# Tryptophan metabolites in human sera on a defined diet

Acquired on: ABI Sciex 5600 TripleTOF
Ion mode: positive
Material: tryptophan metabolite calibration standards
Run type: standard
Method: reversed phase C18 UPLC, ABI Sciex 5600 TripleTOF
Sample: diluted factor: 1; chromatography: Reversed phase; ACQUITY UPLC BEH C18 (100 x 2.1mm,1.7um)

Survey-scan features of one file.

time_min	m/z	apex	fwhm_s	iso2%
15.45	57.056	1.1e2	46	-
15.45	257.278	1.1e2	57	-
15.45	242.149	8.6e1	28	-
15.45	66.038	7.7e1	28	-
15.45	137.979	6.9e1	25	-
15.45	52.009	6.1e1	11	-
15.49	402.309	2.2e2	18	-
15.49	380.296	1.9e2	14	-
15.49	157.100	1.5e2	23	-
15.49	245.107	1.3e2	7	-
15.49	384.377	1.3e2	62	-
15.49	253.210	1.3e2	51	-
15.49	132.078	1.1e2	14	-
15.49	363.295	1.1e2	14	-
15.49	277.213	1.0e2	46	-
15.49	291.267	1.0e2	21	-
15.49	174.102	9.9e1	18	-
15.49	371.270	9.9e1	9	-
15.49	193.106	9.2e1	60	-
15.49	277.248	8.9e1	18	-
15.49	116.981	7.1e1	28	-
15.49	161.113	6.7e1	25	-
15.53	125.105	1.3e2	57	-
15.53	350.299	1.3e2	57	-
15.53	237.176	9.1e1	30	-
15.53	165.109	8.5e1	25	-
15.53	251.192	7.9e1	18	-
15.56	177.077	1.1e2	39	-
15.60	283.209	2.1e2	46	-
15.60	327.244	1.6e2	21	-
15.60	312.365	1.3e2	23	-
15.60	229.241	1.2e2	18	-
15.60	113.045	9.9e1	57	-
15.60	151.128	8.7e1	37	-
15.60	155.123	8.6e1	34	-
15.60	57.938	8.6e1	41	-
15.60	56.015	8.0e1	48	-
15.60	140.107	7.5e1	30	-
15.60	245.910	6.3e1	23	-
15.60	119.097	6.1e1	23	-
